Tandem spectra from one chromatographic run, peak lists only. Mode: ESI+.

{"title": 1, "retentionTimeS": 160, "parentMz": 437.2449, "mass": [318.903, 359.662, 134.953, 243.080, 282.150, 360.365, 397.256, 162.973, 188.935, 327.835, 309.206, 178.971, 265.137, 398.242], "int": [100, 91, 82, 79, 77, 77, 75, 74, 74, 70, 68, 65, 63, 63]}

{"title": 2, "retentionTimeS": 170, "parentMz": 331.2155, "mass": [329.195, 329.071, 273.181, 109.103, 329.099, 329.146, 206.995, 264.933, 151.084, 187.112, 109.026, 285.102, 107.047, 179.075], "int": [100, 93, 92, 83, 81, 81, 76, 76, 73, 65, 63, 63, 60, 60]}

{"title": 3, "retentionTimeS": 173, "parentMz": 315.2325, "mass": [313.208, 253.109, 313.158, 133.069, 182.990, 241.062, 198.120, 210.119, 299.201, 173.074, 219.094, 158.965, 269.177, 247.096], "int": [100, 40, 35, 33, 33, 31, 30, 29, 29, 28, 28, 27, 27, 26]}

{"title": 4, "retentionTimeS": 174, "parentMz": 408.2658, "mass": [390.245, 372.233, 391.245, 341.225, 373.239, 392.245, 229.097, 184.114, 151.050, 374.240, 195.081, 321.136, 261.110, 315.173], "int": [100, 29, 24, 11, 10, 10, 6, 6, 5, 5, 5, 5, 5, 5]}

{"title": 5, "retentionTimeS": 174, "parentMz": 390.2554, "mass": [390.253, 140.056, 344.102, 179.059, 193.069, 91.056, 112.123, 165.092, 288.047, 366.682, 97.012, 149.025, 361.091, 187.063], "int": [100, 40, 40, 38, 37, 37, 36, 36, 36, 36, 34, 34, 34, 32]}

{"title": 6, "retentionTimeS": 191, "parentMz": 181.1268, "mass": [163.110, 101.002, 135.114, 141.960, 145.102, 121.101, 140.032, 125.133, 105.072, 140.969, 126.985, 142.001, 139.040, 95.081], "int": [100, 81, 69, 46, 45, 44, 38, 32, 30, 29, 29, 28, 27, 27]}

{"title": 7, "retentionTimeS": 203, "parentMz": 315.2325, "mass": [313.207, 295.067, 187.115, 236.954, 251.135, 109.028, 162.973, 313.141, 270.147, 227.140, 233.138, 271.126, 299.200, 275.049], "int": [100, 55, 44, 40, 37, 37, 34, 34, 33, 31, 30, 30, 30, 30]}

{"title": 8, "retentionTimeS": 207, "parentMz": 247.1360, "mass": [245.088, 214.112, 203.108, 101.011, 115.043, 152.941, 199.031, 183.127, 208.802, 190.113, 121.062, 183.070, 120.080, 136.046], "int": [100, 78, 75, 73, 73, 71, 70, 68, 68, 66, 65, 65, 62, 61]}

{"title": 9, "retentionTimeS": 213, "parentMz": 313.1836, "mass": [233.108, 251.152, 229.054, 311.179, 230.883, 247.127, 183.100, 237.114, 299.121, 161.093, 249.114, 213.129, 249.017, 266.974], "int": [100, 87, 83, 83, 79, 79, 73, 73, 73, 72, 70, 69, 69, 69]}

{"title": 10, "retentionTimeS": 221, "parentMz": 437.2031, "mass": [435.236, 233.115, 247.149, 370.978, 394.180, 235.126, 219.096, 244.908, 359.227, 291.112, 305.132, 223.103, 386.210, 217.019], "int": [100, 61, 45, 43, 42, 39, 37, 37, 37, 36, 36, 36, 36, 35]}

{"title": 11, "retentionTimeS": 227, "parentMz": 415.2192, "mass": [119.085, 371.180, 331.145, 120.089, 135.078, 208.110, 355.230, 413.227, 133.107, 311.913, 107.088, 199.107, 413.261, 130.062], "int": [100, 18, 11, 11, 10, 9, 9, 8, 8, 8, 8, 8, 7, 7]}

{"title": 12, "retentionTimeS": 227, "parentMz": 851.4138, "mass": [437.194, 438.197, 439.202, 453.165, 362.935, 822.586, 807.996, 442.154, 430.916, 252.945, 792.750, 156.941, 438.150, 494.950], "int": [100, 37, 14, 8, 7, 7, 6, 6, 6, 6, 6, 6, 6, 6]}

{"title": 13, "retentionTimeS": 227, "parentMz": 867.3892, "mass": [453.165, 454.168, 455.165, 425.209, 397.157, 777.722, 421.161, 805.000, 501.916, 289.105, 437.188, 441.877, 697.795, 291.142], "int": [100, 25, 14, 6, 6, 6, 6, 5, 5, 4, 4, 4, 4, 4]}

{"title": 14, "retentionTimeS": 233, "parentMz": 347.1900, "mass": [345.240, 345.167, 169.102, 52.923, 247.171, 171.040, 280.135, 155.080, 251.836, 214.981, 297.111, 94.075, 215.109, 235.102], "int": [100, 60, 46, 42, 42, 41, 41, 35, 35, 34, 34, 33, 33, 33]}

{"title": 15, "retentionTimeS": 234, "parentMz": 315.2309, "mass": [313.209, 239.164, 218.188, 147.077, 205.124, 247.071, 312.339, 269.158, 168.957, 167.138, 241.046, 230.886, 213.048, 232.923], "int": [100, 57, 29, 26, 26, 26, 26, 25, 25, 24, 24, 23, 23, 23]}

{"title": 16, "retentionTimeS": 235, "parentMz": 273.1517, "mass": [271.134, 211.986, 205.044, 253.158, 152.946, 181.067, 248.904, 137.093, 231.031, 205.104, 109.099, 193.121, 150.952, 175.971], "int": [100, 69, 64, 64, 59, 59, 59, 58, 58, 57, 55, 55, 54, 54]}

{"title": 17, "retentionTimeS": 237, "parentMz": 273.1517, "mass": [109.103, 136.967, 203.143, 188.034, 255.188, 231.169, 247.093, 140.183, 137.093, 176.113, 271.191, 140.102, 171.077, 140.131], "int": [100, 88, 87, 82, 82, 76, 76, 73, 72, 72, 72, 70, 69, 67]}

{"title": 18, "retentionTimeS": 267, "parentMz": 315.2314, "mass": [91.069, 209.128, 293.048, 101.004, 207.056, 274.921, 269.077, 303.183, 257.163, 223.154, 183.117, 101.948, 155.085, 257.189], "int": [100, 93, 88, 84, 81, 81, 79, 79, 78, 76, 74, 72, 72, 72]}

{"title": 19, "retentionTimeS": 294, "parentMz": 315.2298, "mass": [315.226, 313.210, 313.171, 313.262, 149.059, 246.032, 257.978, 293.066, 239.164, 117.068, 136.971, 156.066, 211.087, 298.012], "int": [100, 23, 7, 7, 6, 6, 6, 6, 6, 6, 5, 5, 5, 5]}

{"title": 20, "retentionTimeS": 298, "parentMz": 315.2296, "mass": [313.208, 227.958, 150.059, 101.006, 229.071, 214.236, 293.901, 119.083, 143.085, 235.879, 288.116, 232.975, 258.275, 313.336], "int": [100, 40, 38, 37, 33, 33, 30, 30, 30, 30, 30, 29, 28, 28]}

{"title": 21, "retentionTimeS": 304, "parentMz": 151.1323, "mass": [135.104, 134.098, 136.110, 151.133, 121.080, 91.054, 131.999, 105.068, 135.171, 149.026, 122.030, 73.008, 139.015], "int": [100, 41, 37, 30, 26, 24, 24, 23, 22, 20, 18, 18, 18]}

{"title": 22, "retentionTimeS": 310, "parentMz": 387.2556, "mass": [169.103, 385.150, 205.870, 325.227, 101.000, 289.141, 302.928, 309.143, 312.032, 333.021, 252.947, 181.082, 329.237, 102.006], "int": [100, 88, 86, 76, 71, 71, 69, 69, 69, 68, 66, 64, 64, 63]}

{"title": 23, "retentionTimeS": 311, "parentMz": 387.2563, "mass": [387.251, 385.233, 268.853, 131.089, 128.072, 141.067, 327.154, 367.303, 369.274, 181.098, 339.172, 115.040, 265.182, 301.072], "int": [100, 9, 7, 7, 6, 6, 6, 6, 6, 6, 6, 6, 6, 6]}

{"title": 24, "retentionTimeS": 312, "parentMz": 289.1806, "mass": [289.178, 121.101, 158.119, 287.160, 160.132, 146.118, 187.051, 275.121, 271.188, 128.061, 147.117, 116.103, 140.109, 149.140], "int": [100, 10, 10, 9, 7, 6, 6, 6, 6, 6, 5, 5, 5, 5]}

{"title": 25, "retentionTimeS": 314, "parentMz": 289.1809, "mass": [289.178, 273.215, 286.316, 158.118, 287.233, 223.096, 88.040, 189.169, 119.086, 245.983, 140.142, 287.112, 103.929, 215.190], "int": [100, 10, 7, 6, 5, 5, 4, 4, 4, 4, 4, 4, 4, 4]}

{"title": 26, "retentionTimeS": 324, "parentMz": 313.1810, "mass": [300.785, 219.085, 237.055, 275.211, 307.106, 311.183, 310.165, 149.021, 102.089, 229.072, 293.196, 266.188, 271.166, 290.148], "int": [100, 80, 80, 77, 69, 69, 67, 61, 59, 59, 59, 58, 58, 58]}

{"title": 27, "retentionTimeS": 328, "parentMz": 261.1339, "mass": [261.131, 133.095, 243.223, 217.115, 159.082, 246.077, 215.985, 133.120, 119.081, 216.199, 217.934, 157.105, 129.051, 222.034], "int": [100, 13, 12, 12, 11, 11, 10, 10, 10, 10, 10, 9, 9, 9]}

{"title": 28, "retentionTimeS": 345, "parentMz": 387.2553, "mass": [387.251, 385.235, 153.061, 175.150, 194.991, 187.101, 223.103, 195.080, 285.035, 357.665, 175.079, 327.007, 143.994, 283.205], "int": [100, 48, 7, 7, 6, 6, 6, 6, 6, 6, 6, 6, 6, 6]}

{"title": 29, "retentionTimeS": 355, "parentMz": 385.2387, "mass": [385.234, 324.252, 325.264, 305.251, 213.934, 347.187, 371.223, 327.237, 135.042, 365.746, 382.207, 201.085, 281.238, 381.294], "int": [100, 23, 11, 7, 7, 7, 6, 6, 5, 5, 5, 5, 5, 5]}

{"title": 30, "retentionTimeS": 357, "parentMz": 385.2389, "mass": [385.234, 324.257, 325.258, 116.068, 313.180, 370.193, 368.384, 299.031, 307.218, 172.905, 216.925, 326.252, 343.238, 218.099], "int": [100, 20, 9, 7, 6, 6, 5, 5, 5, 5, 5, 5, 5, 4]}

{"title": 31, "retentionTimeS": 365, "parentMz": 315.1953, "mass": [315.191, 313.178, 284.931, 149.025, 217.130, 205.086, 264.094, 235.092, 313.109, 226.130, 188.082, 254.079, 299.062, 313.227], "int": [100, 65, 29, 25, 21, 21, 21, 20, 20, 19, 19, 19, 19, 19]}

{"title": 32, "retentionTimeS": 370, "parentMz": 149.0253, "mass": [135.103, 149.025, 134.096, 136.105, 121.029, 57.017, 133.132, 120.082, 106.000, 123.971, 105.066, 134.123, 105.956, 130.006], "int": [100, 54, 43, 20, 14, 14, 14, 12, 12, 12, 11, 11, 11, 9]}

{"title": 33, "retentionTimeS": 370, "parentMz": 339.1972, "mass": [301.141, 152.107, 271.080, 46.069, 151.070, 175.115, 194.170, 325.177, 279.100, 337.181, 303.230, 235.901, 240.116, 297.073], "int": [100, 18, 18, 18, 17, 17, 16, 15, 15, 15, 14, 13, 12, 12]}

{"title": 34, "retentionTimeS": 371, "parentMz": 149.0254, "mass": [149.022, 135.104, 134.096, 105.952, 120.084, 105.070, 104.010, 123.968, 136.111, 121.023, 125.125], "int": [100, 77, 33, 17, 15, 14, 14, 13, 12, 11, 10]}

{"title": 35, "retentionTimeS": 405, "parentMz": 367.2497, "mass": [367.245, 293.173, 140.045, 349.233, 294.176, 237.144, 125.021, 279.152, 267.150, 241.185, 267.174, 337.277, 145.099, 265.139], "int": [100, 54, 33, 20, 19, 19, 14, 14, 12, 10, 10, 10, 10, 10]}

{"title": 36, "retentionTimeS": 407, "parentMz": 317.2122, "mass": [315.226, 317.215, 315.149, 273.189, 135.116, 255.170, 315.107, 191.132, 107.085, 183.183, 199.144, 150.858, 185.134, 121.100], "int": [100, 34, 16, 15, 13, 13, 10, 9, 8, 7, 7, 7, 7, 7]}

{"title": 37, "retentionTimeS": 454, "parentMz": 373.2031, "mass": [371.254, 373.198, 297.228, 134.998, 206.997, 271.883, 241.040, 363.022, 297.162, 143.086, 371.158, 236.930, 177.976, 371.196], "int": [100, 77, 8, 8, 8, 8, 7, 7, 7, 7, 7, 7, 6, 6]}

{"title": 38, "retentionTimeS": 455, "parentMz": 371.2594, "mass": [371.254, 369.261, 369.231, 114.056, 223.102, 208.141, 148.077, 368.225, 356.076, 360.207, 190.796, 251.199, 171.120, 269.262], "int": [100, 6, 5, 3, 2, 2, 2, 2, 2, 2, 2, 2, 2, 2]}

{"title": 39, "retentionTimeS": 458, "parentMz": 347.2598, "mass": [347.256, 345.240, 327.232, 203.142, 123.049, 139.108, 221.154, 143.091, 187.150, 345.125, 261.144, 281.900, 265.176, 283.208], "int": [100, 14, 7, 6, 5, 5, 4, 4, 4, 4, 4, 4, 4, 4]}

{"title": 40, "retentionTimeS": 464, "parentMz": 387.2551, "mass": [299.159, 387.249, 258.160, 301.174, 217.121, 369.234, 259.165, 329.249, 367.263, 300.165, 221.113, 370.238, 261.148, 218.128], "int": [100, 98, 53, 42, 34, 31, 28, 20, 19, 19, 18, 18, 18, 16]}

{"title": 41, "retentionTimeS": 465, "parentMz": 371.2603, "mass": [369.239, 243.146, 353.239, 157.101, 209.135, 369.276, 255.136, 128.063, 310.196, 247.176, 172.123, 325.238, 227.143, 205.106], "int": [100, 79, 76, 62, 51, 49, 47, 43, 42, 41, 41, 41, 38, 38]}

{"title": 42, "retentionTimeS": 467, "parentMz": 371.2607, "mass": [369.237, 117.068, 209.132, 178.093, 369.759, 368.968, 211.152, 157.102, 173.135, 325.213, 169.106, 213.125, 184.121, 265.193], "int": [100, 25, 25, 23, 23, 20, 19, 19, 19, 19, 18, 18, 17, 17]}

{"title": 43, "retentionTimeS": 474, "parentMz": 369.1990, "mass": [367.219, 263.134, 247.142, 367.265, 290.209, 203.107, 189.126, 281.152, 223.114, 223.146, 354.148, 159.112, 297.175, 327.053], "int": [100, 82, 77, 76, 60, 58, 57, 56, 48, 48, 48, 47, 46, 46]}

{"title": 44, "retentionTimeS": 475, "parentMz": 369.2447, "mass": [369.240, 263.131, 251.137, 367.226, 121.068, 186.143, 211.154, 318.182, 281.143, 327.942, 348.229, 193.054, 333.203, 218.125], "int": [100, 2, 2, 1, 1, 1, 1, 1, 1, 1, 1, 1, 1, 1]}

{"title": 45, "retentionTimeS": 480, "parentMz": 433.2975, "mass": [433.292, 416.283, 226.958, 431.269, 347.221, 415.285, 173.002, 148.111, 228.954, 217.077, 257.111, 261.150, 364.252, 147.079], "int": [100, 12, 11, 10, 9, 9, 7, 7, 7, 6, 6, 6, 6, 6]}

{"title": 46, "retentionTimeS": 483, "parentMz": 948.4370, "mass": [948.425, 375.197, 773.794, 905.407, 916.408, 848.338, 552.814, 317.132, 674.294, 550.897, 409.228, 742.102, 931.416, 425.152], "int": [100, 8, 8, 8, 8, 7, 7, 7, 7, 6, 6, 6, 6, 6]}

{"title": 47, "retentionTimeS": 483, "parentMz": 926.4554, "mass": [922.008, 926.443, 923.009, 789.988, 876.405, 377.174, 923.995, 383.063, 794.301, 908.414, 555.245, 283.937, 411.190, 923.447], "int": [100, 54, 40, 18, 16, 15, 15, 11, 10, 10, 10, 10, 10, 10]}

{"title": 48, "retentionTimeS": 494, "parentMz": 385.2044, "mass": [267.135, 385.199, 268.138, 141.051, 307.224, 285.146, 383.220, 308.232, 314.215, 341.235, 118.093, 143.111, 199.002, 260.179], "int": [100, 39, 38, 38, 20, 19, 13, 9, 8, 8, 7, 7, 7, 7]}

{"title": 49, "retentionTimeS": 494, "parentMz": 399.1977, "mass": [399.193, 150.034, 166.067, 232.117, 125.026, 340.669, 397.276, 192.081, 97.012, 151.040, 204.095, 178.077, 93.063, 200.095], "int": [100, 11, 10, 10, 10, 9, 8, 8, 8, 8, 7, 7, 7, 7]}

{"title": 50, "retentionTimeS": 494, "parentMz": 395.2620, "mass": [393.207, 176.051, 206.104, 331.130, 261.143, 164.056, 227.196, 192.090, 153.063, 210.146, 111.077, 151.046, 178.079, 217.059], "int": [100, 59, 55, 49, 46, 44, 43, 42, 40, 40, 39, 39, 39, 39]}

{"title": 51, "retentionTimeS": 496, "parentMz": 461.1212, "mass": [461.114, 393.050, 377.119, 306.037, 235.137, 395.073, 132.077, 184.021, 104.046, 330.119, 185.013, 352.990, 383.047, 205.976], "int": [100, 14, 14, 13, 10, 9, 9, 8, 8, 8, 8, 7, 7, 7]}

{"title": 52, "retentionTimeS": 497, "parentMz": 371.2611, "mass": [371.256, 369.241, 369.300, 369.195, 369.396, 360.673, 163.112, 311.318, 327.231, 288.917, 157.104, 249.918, 99.083, 286.006], "int": [100, 28, 9, 6, 6, 4, 4, 4, 4, 4, 4, 4, 4, 3]}

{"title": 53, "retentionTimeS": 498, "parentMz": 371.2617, "mass": [369.238, 369.291, 281.144, 232.976, 325.169, 315.160, 131.084, 267.207, 327.203, 154.097, 301.008, 339.173, 220.990, 354.255], "int": [100, 58, 51, 48, 45, 41, 39, 36, 36, 35, 35, 35, 34, 34]}

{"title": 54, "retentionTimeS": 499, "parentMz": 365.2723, "mass": [263.161, 264.164, 250.195, 222.163, 347.259, 363.250, 237.149, 151.107, 121.067, 195.104, 277.194, 243.212, 219.168, 187.148], "int": [100, 32, 17, 12, 12, 12, 11, 11, 10, 10, 9, 9, 9, 8]}

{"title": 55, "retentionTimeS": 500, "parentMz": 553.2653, "mass": [551.362, 405.159, 419.182, 285.111, 519.516, 317.227, 550.618, 297.137, 131.961, 376.172, 335.958, 551.414, 120.090, 137.007], "int": [100, 64, 63, 59, 51, 50, 46, 44, 42, 41, 38, 38, 37, 37]}

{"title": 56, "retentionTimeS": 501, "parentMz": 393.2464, "mass": [149.020, 185.104, 247.141, 284.205, 390.375, 305.169, 391.206, 241.103, 215.093, 203.146, 364.413, 390.116, 117.072, 271.088], "int": [100, 85, 85, 82, 82, 78, 78, 77, 72, 69, 69, 69, 68, 68]}

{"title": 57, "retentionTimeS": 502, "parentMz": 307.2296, "mass": [305.157, 149.025, 277.131, 107.084, 305.233, 304.710, 205.079, 131.086, 225.907, 245.231, 305.296, 150.025, 201.075, 272.125], "int": [100, 15, 12, 12, 12, 12, 10, 9, 9, 9, 9, 9, 8, 8]}

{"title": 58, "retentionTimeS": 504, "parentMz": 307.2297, "mass": [305.159, 255.173, 171.114, 197.153, 149.020, 265.867, 305.244, 139.109, 129.852, 167.040, 104.992, 147.107, 263.230, 268.894], "int": [100, 15, 12, 12, 12, 11, 11, 10, 10, 10, 9, 9, 9, 9]}

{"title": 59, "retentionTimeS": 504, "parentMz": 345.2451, "mass": [155.109, 343.221, 197.044, 299.243, 177.085, 182.111, 299.198, 279.236, 275.057, 107.091, 145.103, 161.138, 307.206, 253.200], "int": [100, 94, 55, 50, 48, 47, 47, 45, 44, 41, 41, 41, 41, 40]}

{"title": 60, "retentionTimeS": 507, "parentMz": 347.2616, "mass": [345.236, 305.244, 173.077, 194.918, 345.153, 170.098, 313.664, 156.004, 303.233, 135.120, 329.242, 336.249, 95.083, 135.090], "int": [100, 46, 45, 42, 40, 40, 39, 37, 37, 36, 36, 35, 34, 34]}

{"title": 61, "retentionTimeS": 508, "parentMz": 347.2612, "mass": [303.230, 345.240, 151.097, 160.117, 309.225, 328.216, 201.163, 289.117, 100.974, 171.114, 263.108, 190.955, 91.052, 240.248], "int": [100, 89, 85, 76, 76, 65, 63, 63, 62, 62, 62, 61, 59, 59]}

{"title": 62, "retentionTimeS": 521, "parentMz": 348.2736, "mass": [170.096, 157.087, 226.159, 156.081, 184.110, 227.163, 305.285, 314.731, 231.212, 261.156, 171.093, 214.152, 240.175, 131.081], "int": [100, 63, 55, 52, 39, 35, 25, 23, 20, 20, 19, 19, 19, 17]}

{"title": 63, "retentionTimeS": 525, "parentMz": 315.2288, "mass": [315.226, 231.176, 236.210, 218.984, 295.203, 269.222, 171.004, 223.224, 313.219, 272.257, 193.117, 172.004, 248.954], "int": [100, 8, 7, 6, 6, 6, 6, 6, 6, 5, 5, 5, 5]}

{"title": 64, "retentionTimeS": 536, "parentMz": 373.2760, "mass": [329.247, 194.097, 154.071, 330.003, 84.047, 189.169, 178.069, 288.931, 91.070, 185.129, 148.123, 226.950, 257.944, 139.046], "int": [100, 72, 66, 63, 58, 58, 56, 56, 55, 53, 52, 51, 51, 49]}

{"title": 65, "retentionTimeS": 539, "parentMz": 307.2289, "mass": [305.159, 305.246, 259.202, 241.195, 175.148, 217.196, 161.131, 221.145, 135.129, 178.135, 123.121, 163.147, 204.189, 205.163], "int": [100, 85, 33, 22, 20, 18, 17, 15, 13, 13, 11, 11, 11, 11]}

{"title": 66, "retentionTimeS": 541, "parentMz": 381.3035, "mass": [379.245, 379.191, 378.794, 289.964, 345.279, 343.201, 138.041, 109.102, 137.131, 362.286, 378.407, 341.194, 369.201, 220.098], "int": [100, 17, 14, 12, 11, 11, 10, 10, 10, 10, 10, 10, 9, 9]}

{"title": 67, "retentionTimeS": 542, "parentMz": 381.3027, "mass": [379.244, 175.959, 109.100, 107.964, 137.098, 341.196, 378.297, 305.208, 321.243, 217.147, 265.188, 272.096, 264.039, 340.863], "int": [100, 12, 11, 10, 10, 10, 10, 9, 9, 8, 8, 8, 8, 8]}

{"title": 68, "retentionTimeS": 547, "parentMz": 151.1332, "mass": [135.105, 134.097, 151.131, 136.108, 120.082, 106.063, 148.112, 69.062, 104.050, 107.074, 118.067, 132.075, 83.930, 132.091], "int": [100, 46, 26, 17, 12, 7, 7, 5, 5, 5, 5, 5, 5, 4]}

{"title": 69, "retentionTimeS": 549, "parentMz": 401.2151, "mass": [367.212, 399.265, 331.232, 278.098, 398.269, 194.102, 119.087, 196.103, 368.217, 383.400, 180.081, 202.081, 369.215, 208.111], "int": [100, 44, 33, 29, 26, 25, 25, 24, 23, 22, 21, 21, 21, 20]}

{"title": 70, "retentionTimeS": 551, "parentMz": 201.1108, "mass": [201.107, 160.109, 194.099, 148.993, 159.060, 177.105, 180.980, 181.105, 118.066, 157.069, 180.089, 97.008, 155.973, 193.913], "int": [100, 8, 8, 8, 8, 7, 7, 7, 6, 6, 6, 6, 6, 6]}

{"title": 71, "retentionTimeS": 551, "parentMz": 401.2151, "mass": [399.209, 284.264, 133.094, 207.099, 208.119, 244.117, 368.221, 167.067, 398.270, 125.129, 277.103, 331.131, 146.981, 331.935], "int": [100, 84, 80, 79, 79, 79, 76, 74, 74, 69, 69, 67, 64, 64]}

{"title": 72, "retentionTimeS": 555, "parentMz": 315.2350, "mass": [313.211, 175.014, 269.151, 207.058, 227.954, 184.895, 284.284, 211.153, 170.115, 197.021, 256.267, 199.166, 134.999], "int": [100, 25, 25, 23, 20, 19, 18, 17, 17, 16, 16, 15, 14]}

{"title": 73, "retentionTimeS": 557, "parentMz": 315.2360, "mass": [279.207, 313.211, 304.935, 297.053, 313.120, 156.981, 295.241], "int": [100, 100, 95, 87, 79, 77, 75]}

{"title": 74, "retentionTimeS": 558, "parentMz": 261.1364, "mass": [259.115, 215.146, 259.196, 141.073, 161.034, 215.989, 200.130, 189.091, 259.282, 203.114, 217.143, 117.069, 189.165, 136.074], "int": [100, 65, 56, 55, 52, 52, 51, 50, 50, 49, 49, 47, 42, 40]}

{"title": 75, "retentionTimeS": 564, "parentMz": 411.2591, "mass": [329.207, 335.254, 229.188, 96.091, 121.102, 170.079, 371.158, 390.193, 138.139, 372.288, 375.218, 105.071, 336.153, 131.088], "int": [100, 66, 29, 28, 27, 26, 26, 26, 25, 25, 24, 24, 24, 23]}

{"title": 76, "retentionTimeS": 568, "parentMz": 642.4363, "mass": [335.255, 471.106, 639.412, 640.418, 329.240, 639.946, 472.104, 283.279, 331.260, 506.287, 253.294, 158.970, 122.063, 314.213], "int": [100, 10, 10, 8, 7, 6, 5, 5, 5, 5, 5, 4, 4, 4]}

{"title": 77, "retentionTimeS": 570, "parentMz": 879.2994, "mass": [471.105, 473.103, 472.107, 172.115, 474.104, 475.098, 286.034, 116.053], "int": [100, 68, 28, 17, 14, 8, 6, 3]}

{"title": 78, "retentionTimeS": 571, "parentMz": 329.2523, "mass": [285.222, 145.101, 133.101, 286.226, 135.113, 151.148, 175.149, 187.147, 159.115, 109.101, 257.182, 327.377, 267.209, 131.084], "int": [100, 67, 56, 56, 53, 52, 52, 50, 49, 48, 48, 48, 47, 47]}

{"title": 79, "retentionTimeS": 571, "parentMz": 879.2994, "mass": [471.105, 473.103, 472.107, 172.116, 474.105, 475.097, 116.053, 286.033, 173.118, 268.024, 288.032], "int": [100, 61, 33, 23, 11, 7, 5, 3, 3, 3, 2]}

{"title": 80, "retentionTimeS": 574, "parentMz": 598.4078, "mass": [595.388, 596.390, 595.921, 294.949, 121.102, 161.142, 343.228, 587.389, 428.236, 555.842, 226.953, 311.064, 498.900, 376.217], "int": [100, 72, 42, 26, 25, 24, 23, 23, 22, 22, 21, 21, 21, 21]}

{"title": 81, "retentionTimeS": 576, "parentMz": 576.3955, "mass": [574.410, 569.313, 573.431, 565.900, 231.165, 288.927, 565.389, 226.949, 459.346, 135.009, 173.080, 301.146, 387.855, 336.756], "int": [100, 57, 44, 39, 33, 33, 33, 30, 30, 28, 28, 28, 28, 27]}

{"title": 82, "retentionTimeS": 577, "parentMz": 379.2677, "mass": [379.262, 377.266, 226.949, 149.022, 308.896, 175.080, 211.125, 359.291, 149.039, 211.096, 91.058, 239.166, 324.186, 175.041], "int": [100, 11, 8, 7, 6, 6, 6, 5, 5, 5, 5, 5, 5, 5]}

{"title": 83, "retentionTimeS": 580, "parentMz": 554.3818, "mass": [552.354, 551.888, 551.349, 543.382, 537.996, 489.073, 551.853, 144.074, 517.458, 465.328, 420.902, 166.088, 158.959, 351.015], "int": [100, 93, 80, 60, 51, 45, 43, 39, 39, 37, 37, 36, 34, 34]}

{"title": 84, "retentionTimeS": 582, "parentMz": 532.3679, "mass": [530.380, 529.408, 465.220, 529.802, 529.885, 530.541, 395.222, 175.135, 295.160, 210.117, 483.263, 529.331, 396.235, 262.920], "int": [100, 73, 66, 61, 56, 52, 46, 44, 44, 43, 40, 40, 37, 37]}

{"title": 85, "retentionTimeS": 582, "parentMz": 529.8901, "mass": [527.405, 210.122, 521.365, 395.922, 254.145, 393.211, 173.129, 521.851, 329.182, 527.276, 407.894, 427.281, 380.231, 526.391], "int": [100, 81, 74, 70, 68, 68, 65, 63, 62, 59, 58, 58, 57, 56]}

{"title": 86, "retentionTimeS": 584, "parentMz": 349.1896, "mass": [226.970, 142.122, 166.075, 272.981, 307.934, 347.251, 178.113, 199.144, 341.237, 152.120, 162.997, 347.126, 100.038, 268.202], "int": [100, 84, 83, 81, 69, 69, 67, 66, 63, 61, 61, 61, 59, 58]}

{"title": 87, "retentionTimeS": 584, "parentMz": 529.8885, "mass": [527.391, 148.095, 335.256, 345.266, 215.989, 329.243, 178.124, 334.295, 158.962, 395.740, 526.836, 521.889, 222.136, 333.190], "int": [100, 74, 69, 68, 65, 65, 64, 64, 63, 63, 61, 60, 58, 57]}

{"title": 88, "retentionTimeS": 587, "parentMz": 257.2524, "mass": [229.216, 257.249, 230.219, 247.226, 103.075, 173.155, 231.229, 255.077, 117.090, 129.992, 61.986, 255.122, 145.125, 248.227], "int": [100, 23, 22, 20, 8, 6, 5, 5, 4, 4, 4, 4, 4, 4]}

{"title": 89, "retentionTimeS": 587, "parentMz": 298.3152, "mass": [257.248, 229.217, 248.236, 259.254, 191.177, 145.130, 247.240, 155.106, 279.148, 216.847, 149.095], "int": [100, 42, 23, 19, 19, 17, 16, 16, 16, 15, 15]}

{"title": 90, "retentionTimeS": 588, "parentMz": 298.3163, "mass": [257.247, 229.220, 258.243, 201.165, 283.178, 230.089, 232.987], "int": [100, 58, 52, 51, 51, 45, 42]}

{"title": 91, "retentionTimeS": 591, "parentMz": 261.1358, "mass": [259.113, 185.155, 202.135, 259.134, 259.285, 217.158, 144.146, 228.086, 259.222, 186.094, 191.934], "int": [100, 81, 75, 75, 69, 65, 62, 62, 56, 54, 54]}

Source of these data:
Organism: Cyanobacteria
MS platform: maXis
Preparation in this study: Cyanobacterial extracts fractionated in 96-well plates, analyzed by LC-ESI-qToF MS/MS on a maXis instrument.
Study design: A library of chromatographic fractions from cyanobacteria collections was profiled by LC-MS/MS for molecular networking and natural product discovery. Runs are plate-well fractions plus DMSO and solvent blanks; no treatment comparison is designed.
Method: LC-ESI-qToF MS/MS, maXis
Title: Cyanobacteria
